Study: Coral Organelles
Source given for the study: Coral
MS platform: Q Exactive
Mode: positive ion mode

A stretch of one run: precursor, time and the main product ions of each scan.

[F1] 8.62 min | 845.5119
[121.1017,3]
[184.0709,3]
[359.2568,4]
[517.2740,15]
[543.2904,27]
[544.2989,7]
[545.2931,3]
[569.3004,8]
[570.3100,2]
[845.5153,100]

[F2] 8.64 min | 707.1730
[223.0590,7]
[225.0495,7]
[285.0036,5]
[299.0589,5]
[300.0575,5]
[301.0518,5]
[355.0632,6]
[356.0518,5]
[357.0671,9]
[707.1724,100]

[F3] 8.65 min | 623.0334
[393.9691,26]
[413.9723,14]
[415.9718,19]
[455.9843,16]
[475.9921,22]
[477.9862,37]
[540.0058,92]
[541.0123,11]
[558.0120,33]
[623.0326,100]

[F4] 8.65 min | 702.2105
[223.0633,63]
[225.0458,28]
[285.0098,58]
[299.0597,72]
[300.0602,19]
[355.0657,100]
[356.0680,35]
[357.0650,27]
[359.0255,72]
[360.0212,20]

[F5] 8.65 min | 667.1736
[167.0537,16]
[225.0402,34]
[239.0935,27]
[285.0070,27]
[299.0619,15]
[355.0695,16]
[359.0262,100]
[360.0267,16]
[361.0227,23]
[622.0280,20]

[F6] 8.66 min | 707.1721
[175.1033,5]
[223.0684,6]
[225.0448,12]
[300.0714,7]
[301.0527,12]
[302.0392,6]
[355.0793,11]
[356.0731,5]
[362.0292,8]
[707.1771,100]

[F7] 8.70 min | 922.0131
[143.0927,5]
[184.0778,9]
[284.8124,11]
[471.2467,5]
[529.3197,5]
[536.1664,5]
[557.2792,5]
[789.9858,5]
[919.6146,7]
[922.0214,100]

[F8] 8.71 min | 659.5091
[109.1028,20]
[262.2517,100]
[263.2506,24]
[280.2589,42]
[334.3090,14]
[432.2917,9]
[500.4784,69]
[501.4875,46]
[518.4850,54]
[519.4918,29]

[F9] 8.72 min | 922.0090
[147.1177,7]
[225.0513,7]
[300.9847,7]
[327.1955,6]
[415.1717,9]
[455.0222,6]
[527.2273,6]
[695.4752,8]
[919.5751,6]
[922.0169,100]

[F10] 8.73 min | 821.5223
[145.0472,3]
[184.0710,11]
[335.2293,3]
[497.3030,3]
[519.2897,29]
[520.3043,11]
[543.2879,21]
[544.3080,9]
[819.4728,4]
[821.5197,100]

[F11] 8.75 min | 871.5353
[117.0696,6]
[119.0762,4]
[184.0736,16]
[227.2096,4]
[241.0702,6]
[543.2946,26]
[569.2607,7]
[569.3065,37]
[570.3223,10]
[871.5474,100]

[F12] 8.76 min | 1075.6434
[121.0636,4]
[163.0623,6]
[219.2097,4]
[284.8215,5]
[311.2649,4]
[312.2567,8]
[313.2467,3]
[313.2725,9]
[819.3911,4]
[1075.6388,100]
